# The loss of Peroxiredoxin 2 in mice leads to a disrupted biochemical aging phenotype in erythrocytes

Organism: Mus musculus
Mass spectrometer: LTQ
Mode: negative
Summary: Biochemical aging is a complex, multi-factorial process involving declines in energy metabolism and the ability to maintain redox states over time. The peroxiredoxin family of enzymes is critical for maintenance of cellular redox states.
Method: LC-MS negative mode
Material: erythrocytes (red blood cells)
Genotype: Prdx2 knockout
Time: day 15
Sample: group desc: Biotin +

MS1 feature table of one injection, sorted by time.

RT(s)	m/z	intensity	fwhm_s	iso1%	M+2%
375	807.6	3.6e3	6	-	-
375	535.7	3.5e3	5	-	-
375	360.9	3.1e3	3	-	-
375	878.4	2.7e3	4	-	-
375	390.8	2.6e3	1	-	-
375	262.2	2.2e3	3	-	-
375	824.4	2.2e3	2	-	-
375	444.1	2.2e3	3	-	-
375	482.3	2.1e3	4	-	-
375	394.6	1.8e3	8	-	-
375	397.6	1.7e3	9	-	-
375	588.5	1.3e3	3	-	-
376	883.6	1.1e4	3	-	-
376	441.3	4.5e3	4	-	-
376	700.5	4.4e3	4	43	-
376	226.5	3.7e3	4	-	-
376	240.4	3.2e3	8	-	-
376	553.6	2.3e3	2	-	-
376	878.8	2.3e3	7	-	-
376	745.6	2.0e3	6	-	-
376	682.9	1.9e3	3	-	-
376	736.2	1.9e3	3	-	-
376	769.6	1.1e3	5	-	-
376	890.8	9.2e2	4	-	-
376	425.3	9.1e3	2	38	-
376	238.2	2.7e3	4	-	-
376	733.0	1.7e3	3	-	-
376	758.4	1.4e3	2	-	-
376	823.4	1.3e3	3	-	-
377	722.5	1.0e4	3	-	-
377	342.6	3.3e3	5	-	-
377	584.4	1.8e3	3	-	-
377	304.5	1.6e3	1	-	-
377	954.4	1.3e3	3	-	-
377	383.4	1.2e3	3	-	-
377	204.2	2.7e3	11	-	-
377	324.1	2.2e3	2	-	-
377	344.2	1.6e3	3	-	-
377	323.2	1.6e3	6	-	-
377	904.6	1.5e3	3	-	-
377	438.4	1.2e3	3	-	-
378	930.6	1.2e3	1	-	-
378	250.7	8.6e3	6	-	-
378	349.4	1.1e3	3	-	-
379	440.5	6.3e3	6	-	-
379	370.9	2.5e3	3	-	-
379	412.8	2.2e3	3	-	-
379	482.6	1.9e3	2	-	-
379	375.7	1.6e3	5	-	-
379	606.5	1.4e3	5	-	-
379	491.1	1.2e3	4	-	-
379	489.4	1.0e3	3	-	-
379	334.6	7.5e3	7	-	-
379	468.1	2.2e3	2	-	-
379	350.6	1.8e3	6	-	-
379	479.8	1.7e3	6	-	-
379	458.4	1.7e3	2	-	-
379	490.5	1.6e3	4	-	-
379	594.3	1.1e3	5	-	-
379	355.5	1.1e3	5	-	-
379	506.9	2.5e3	3	-	-
379	395.6	2.4e3	5	-	-
379	399.6	2.3e3	6	-	-
379	428.9	2.2e3	3	-	-
379	510.8	2.1e3	2	-	-
379	341.4	2.1e3	1	-	-
379	380.4	2.0e3	4	-	-
379	496.6	1.9e3	5	-	-
379	500.5	1.9e3	4	-	-
379	464.8	1.6e3	3	-	-
379	575.1	1.3e3	4	-	-
379	453.4	1.2e3	3	-	-
380	418.7	4.2e3	3	-	-
380	407.1	3.3e3	3	-	-
380	332.6	3.1e3	5	-	-
380	335.5	3.0e3	2	-	-
380	287.5	2.9e3	3	-	-
380	433.3	2.8e3	4	-	-
380	358.9	2.4e3	3	-	-
380	815.3	2.1e3	3	-	-
380	442.1	1.9e3	2	-	-
380	498.2	1.7e3	4	-	-
380	624.9	1.7e3	2	-	-
380	508.1	1.5e3	4	-	-
380	308.5	1.4e3	3	-	-
380	623.3	1.1e3	3	-	-
380	467.0	1.0e3	4	-	-
380	632.8	1.0e3	3	-	-
380	147.1	7.5e3	25	-	-
380	228.2	7.1e3	10	-	-
380	247.1	3.3e3	10	-	-
380	439.7	2.3e3	2	-	-
380	456.6	2.3e3	4	-	-
380	524.5	2.0e3	7	-	-
380	387.4	1.8e3	3	-	-
380	433.8	1.6e3	6	-	-
380	521.6	1.4e3	2	-	-
380	343.8	1.2e3	3	-	-
380	540.3	1.1e3	6	-	-
381	259.0	9.2e3	4	-	-
381	136.2	7.0e3	12	-	-
381	300.2	6.7e3	3	-	-
381	356.7	6.5e3	7	22	-
381	273.1	5.3e3	4	-	-
381	251.6	4.9e3	5	-	-
381	338.4	4.9e3	3	-	-
381	233.1	4.8e3	5	-	-
381	378.5	4.2e3	6	-	-
381	275.0	3.4e3	5	-	-
381	367.0	2.6e3	3	-	-
381	340.4	2.6e3	2	-	-
381	501.7	2.5e3	5	-	-
381	564.7	2.2e3	3	-	-
381	450.8	1.9e3	3	-	-
381	422.9	1.7e3	4	-	-
381	647.7	1.7e3	3	-	-
381	467.8	1.5e3	2	-	-
381	430.3	1.5e3	4	-	-
381	492.4	1.2e3	4	-	-
381	636.5	1.0e3	7	-	-
381	104.2	1.1e4	30	-	-
381	189.3	8.9e3	3	-	-
381	315.4	5.8e3	7	-	-
381	331.7	3.2e3	3	-	-
381	222.2	3.1e3	6	-	-
381	261.1	3.0e3	5	-	-
381	336.8	2.7e3	4	-	-
381	379.4	2.6e3	2	-	-
381	345.8	2.5e3	3	-	-
381	402.1	2.2e3	3	-	-
381	644.9	1.9e3	3	-	-
381	560.4	1.9e3	2	-	-
381	419.4	1.8e3	6	-	-
381	891.7	1.6e3	3	-	-
381	494.6	1.5e3	2	-	-
381	580.5	1.5e3	1	-	-
381	514.5	1.3e3	2	-	-
381	290.2	1.2e3	5	-	-
381	497.2	1.2e3	2	-	-
381	323.7	1.2e3	2	-	-
381	424.4	1.1e3	3	-	-
381	794.4	1.1e3	3	-	-
381	640.4	9.7e2	3	-	-
381	412.1	9.7e2	3	-	-
381	349.8	9.6e2	3	-	-
382	245.1	4.2e3	13	-	-
382	244.2	4.1e3	13	-	-
382	328.6	3.6e3	8	-	-
382	170.1	3.4e3	12	-	-
382	447.7	2.8e3	3	-	-
382	325.6	2.4e3	6	-	-
382	478.3	2.1e3	6	-	-
382	404.9	1.9e3	4	-	-
382	263.1	1.8e3	4	-	-
382	434.4	1.5e3	7	-	-
382	586.2	1.3e3	1	-	-
382	475.3	9.7e2	4	-	-
382	629.3	9.5e2	6	-	-
382	559.0	9.3e2	3	-	-
382	544.6	8.9e2	3	-	-
382	502.5	3.3e3	7	-	-
382	407.8	2.6e3	5	-	-
382	226.1	2.4e3	8	-	-
382	376.7	2.4e3	2	-	-
382	517.9	2.1e3	4	-	-
382	431.9	1.6e3	3	-	-
382	344.6	1.5e3	6	-	-
382	449.5	1.3e3	6	-	-
382	471.8	1.3e3	4	-	-
382	546.9	1.2e3	4	-	-
382	487.9	1.2e3	7	-	-
382	531.8	1.1e3	5	-	-
382	392.5	9.9e2	3	-	-
382	650.5	9.9e2	3	-	-
382	613.9	9.6e2	6	-	-
382	274.3	5.4e3	6	-	-
382	326.9	4.5e3	3	-	-
382	523.9	2.8e3	3	-	-
382	268.3	2.7e3	8	-	-
382	431.5	2.5e3	5	-	-
382	384.7	2.4e3	3	-	-
382	234.2	2.4e3	7	-	-
382	240.2	2.2e3	6	-	-
382	304.4	1.7e3	3	-	-
382	322.9	1.5e3	4	-	-
382	403.3	1.4e3	3	-	-
382	520.7	1.3e3	4	-	-
382	867.4	1.3e3	3	-	-
383	301.2	3.6e3	8	-	-
383	437.4	2.8e3	2	-	-
383	532.3	2.3e3	2	-	-
383	276.1	1.8e3	10	-	-
383	296.4	1.6e3	6	-	-
383	434.8	1.5e3	3	-	-
383	462.3	1.5e3	3	-	-
383	726.6	1.1e3	2	-	-
383	534.5	1.1e3	5	-	-
383	565.3	1.1e3	3	-	-
383	522.7	1.1e3	7	-	-
383	459.0	9.5e2	1	-	-
